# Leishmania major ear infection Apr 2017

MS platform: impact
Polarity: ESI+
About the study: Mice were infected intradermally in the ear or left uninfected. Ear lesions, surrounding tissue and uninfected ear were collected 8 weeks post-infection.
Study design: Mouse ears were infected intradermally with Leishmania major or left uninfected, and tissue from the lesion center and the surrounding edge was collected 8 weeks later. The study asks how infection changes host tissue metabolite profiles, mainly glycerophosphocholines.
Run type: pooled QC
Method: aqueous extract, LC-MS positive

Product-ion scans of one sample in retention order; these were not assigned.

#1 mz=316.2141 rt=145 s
m/z (Th) = 81.078 84.051 84.088 86.104 95.087 96.096 102.098 103.102 110.076 115.047 116.064 120.089 123.123 124.125 129.110 136.084 142.069 316.218
Abundance = 434 53 543 72 57 57 999 67 107 195 53 147 305 57 86 70 66 248

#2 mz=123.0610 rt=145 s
m/z (Th) = 78.042 80.058 88.027 92.954 96.052 98.957 106.076 120.997 123.061
Abundance = 80 686 48 38 152 51 24 24 999

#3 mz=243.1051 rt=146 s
m/z (Th) = 81.041 85.036 86.102 91.062 95.066 102.097 121.044 125.070 129.027 144.059 168.051 172.957 176.978 187.002 216.972 219.034 222.124 233.146
Abundance = 206 999 120 133 197 124 129 154 163 176 120 201 137 214 150 167 163 129

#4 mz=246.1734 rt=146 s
m/z (Th) = 84.090 85.035 86.010 86.100 91.062 107.055 131.999 135.087 147.094 156.075 174.107 184.072 186.160 200.936 207.062 208.094 235.947 246.176
Abundance = 83 999 60 120 49 51 45 45 43 54 52 41 51 52 48 57 45 148

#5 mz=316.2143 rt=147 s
m/z (Th) = 81.076 84.051 84.087 86.106 93.075 95.059 102.099 103.062 110.076 115.047 120.086 129.103 151.038 160.002 202.133 231.124 252.175 316.212
Abundance = 158 113 241 85 73 77 999 75 105 91 69 95 75 83 69 71 79 199

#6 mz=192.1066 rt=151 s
m/z (Th) = 91.060 106.068 107.057 107.080 108.087 117.063 122.035 128.053 134.067 135.052 146.062 149.090 150.096 151.096 156.088 162.097 174.096 192.106
Abundance = 158 138 76 132 178 50 40 62 222 87 88 157 533 105 38 39 127 999

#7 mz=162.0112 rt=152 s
m/z (Th) = 74.945 91.062 95.017 103.012 109.022 110.974 115.008 115.060 116.053 120.050 123.051 123.991 129.025 141.026 142.076 143.076 147.009 147.058
Abundance = 343 406 577 437 406 343 500 406 343 546 546 406 484 500 562 375 999 359

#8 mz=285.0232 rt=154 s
m/z (Th) = 80.057 92.057 93.058 108.051 110.066 120.061 130.023 156.017 285.026
Abundance = 109 999 73 626 146 30 58 250 56

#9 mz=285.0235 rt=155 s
m/z (Th) = 80.058 92.056 93.059 108.051 109.055 110.067 120.061 130.019 156.017 157.020 285.026
Abundance = 143 999 73 823 52 208 73 91 343 52 74

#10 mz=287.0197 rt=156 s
m/z (Th) = 80.057 81.079 85.037 92.056 93.059 108.050 109.053 110.067 120.964 130.023 152.131 156.018 157.022 170.968 184.083 229.043 238.995 252.967
Abundance = 131 36 34 796 86 999 65 225 36 92 44 259 43 36 67 35 43 41

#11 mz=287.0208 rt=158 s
m/z (Th) = 86.103 92.056 93.058 105.051 108.052 109.056 109.917 110.068 146.101 156.019 202.070 203.056 218.017 224.227 234.956 235.983 238.996 285.024
Abundance = 97 999 90 101 509 82 71 329 75 101 116 142 90 86 116 97 71 131

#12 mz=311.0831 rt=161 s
m/z (Th) = 80.056 85.036 92.056 93.060 108.050 110.041 110.066 141.058 154.066 155.072 156.015 156.082 157.086 173.063 218.025 230.082 245.107 311.083
Abundance = 82 44 970 74 841 55 124 168 161 66 255 999 52 106 82 65 179 412

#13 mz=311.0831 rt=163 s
m/z (Th) = 80.058 92.057 93.062 108.051 109.054 110.043 110.066 124.057 125.063 127.057 140.050 141.059 154.067 156.017 156.082 173.062 245.108 311.084
Abundance = 75 999 131 915 60 57 181 82 109 92 56 105 213 298 990 136 88 511

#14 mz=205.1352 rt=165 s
m/z (Th) = 84.967 90.954 115.062 118.074 119.013 122.070 131.092 137.059 144.085 146.063 154.946 156.130 163.120 178.126 179.128 184.962 194.909 205.136
Abundance = 129 47 41 55 63 41 51 41 39 24 47 53 51 398 65 65 63 999

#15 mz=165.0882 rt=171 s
m/z (Th) = 84.966 93.075 95.017 102.978 105.075 112.044 115.950 115.979 120.986 123.970 125.991 130.019 130.920 142.994 149.007 149.999 150.979 151.079
Abundance = 999 103 681 537 140 126 131 163 145 107 103 121 191 443 154 182 121 285

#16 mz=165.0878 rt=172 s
m/z (Th) = 76.940 77.013 84.968 93.077 95.017 96.014 102.976 104.026 106.045 115.057 125.078 126.049 128.069 139.080 150.015 155.012 160.014
Abundance = 108 132 999 104 381 116 136 128 96 108 104 112 80 104 88 80 84

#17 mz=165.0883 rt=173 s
m/z (Th) = 84.967 95.016 96.089 102.973 104.005 104.021 107.081 109.110 117.079 118.079 120.087 120.992 132.967 135.981 138.082 145.934 153.006 160.995
Abundance = 999 539 70 178 84 84 65 67 70 84 60 96 53 72 87 72 60 60

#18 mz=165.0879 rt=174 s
m/z (Th) = 77.005 84.966 86.013 93.075 95.016 102.023 102.977 102.994 103.014 103.060 104.001 104.053 114.961 120.984 125.989 139.005 142.992 151.076
Abundance = 110 999 114 58 83 72 143 64 72 70 66 54 56 62 56 74 126 124

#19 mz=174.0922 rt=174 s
m/z (Th) = 79.062 88.004 95.017 97.016 97.054 99.010 104.021 106.997 109.006 114.957 118.990 119.044 132.011 132.065 133.977 138.956 140.979 151.071
Abundance = 148 166 999 106 153 324 171 120 120 328 125 153 139 162 143 134 171 148

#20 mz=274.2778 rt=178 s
m/z (Th) = 82.049 82.078 84.967 88.084 91.909 95.090 131.054 149.086 153.058 170.938 186.939 230.263 231.257 234.958 235.120 252.965 255.092 274.277
Abundance = 84 50 99 179 63 53 48 57 59 53 74 74 105 105 53 67 55 999

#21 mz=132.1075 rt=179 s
m/z (Th) = 80.998 86.104 86.963 88.996 90.959 90.993 92.955 97.013 98.015 99.009 100.949 101.029 107.018 114.958 116.978 122.024 132.106
Abundance = 54 999 67 96 72 70 65 78 49 106 60 65 109 47 54 127 36

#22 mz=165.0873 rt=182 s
m/z (Th) = 74.942 84.967 86.009 95.016 102.958 102.976 103.057 114.050 120.042 124.088 125.993 131.091 137.034 142.990 143.033 151.078 157.018 159.022
Abundance = 93 999 245 525 82 285 82 257 110 116 133 93 93 110 127 135 85 150

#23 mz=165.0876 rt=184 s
m/z (Th) = 84.967 86.011 88.007 94.006 95.016 102.976 103.013 104.024 114.995 115.031 118.960 120.987 124.061 125.059 125.992 134.981 142.075 162.009
Abundance = 999 651 61 57 796 169 106 57 77 59 94 98 57 65 130 59 96 59

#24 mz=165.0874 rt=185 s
m/z (Th) = 77.005 81.077 84.967 85.933 86.014 90.953 95.016 103.051 104.039 105.020 106.034 110.038 116.036 120.085 120.988 133.987 151.976 152.063
Abundance = 134 95 999 80 78 71 833 71 76 108 82 71 73 69 119 91 69 71

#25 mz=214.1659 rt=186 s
m/z (Th) = 75.035 77.014 77.030 79.029 79.062 80.027 84.967 92.911 95.022 99.069 117.080 131.061 133.946 137.062 173.138 191.087 191.149 192.111
Abundance = 201 425 65 999 101 103 819 95 268 211 68 72 65 68 99 85 184 63

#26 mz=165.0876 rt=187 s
m/z (Th) = 77.009 84.967 86.012 93.042 95.015 98.016 102.016 102.977 103.013 104.020 105.966 132.966 134.961 138.993 144.005 146.060 147.077 152.980
Abundance = 44 999 200 41 732 52 49 136 97 83 67 71 53 44 46 76 45 46

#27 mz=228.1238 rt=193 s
m/z (Th) = 140.044 158.054 176.064 183.091 192.093 194.075 199.043 200.066 202.091 209.105 216.042 217.055 217.086 217.118 218.073 218.115 226.122 228.126
Abundance = 134 177 546 171 206 722 234 95 103 342 82 125 119 999 166 128 177 111

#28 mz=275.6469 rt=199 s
m/z (Th) = 81.077 86.102 91.060 98.993 104.112 105.075 109.854 112.994 125.006 131.008 154.948 172.956 184.079 198.972 199.980 208.948 234.960 240.106
Abundance = 565 778 688 475 999 459 393 631 704 565 893 876 966 377 410 369 393 385

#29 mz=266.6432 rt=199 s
m/z (Th) = 86.104 98.990 104.113 112.997 118.925 125.005 131.007 136.937 149.019 154.947 162.949 172.956 180.958 184.078 190.966 198.972 216.982 228.981
Abundance = 794 202 811 139 167 583 171 790 202 694 143 839 185 650 999 370 575 273

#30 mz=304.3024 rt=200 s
m/z (Th) = 91.061 92.064 212.241 213.243 304.303
Abundance = 999 99 206 44 371
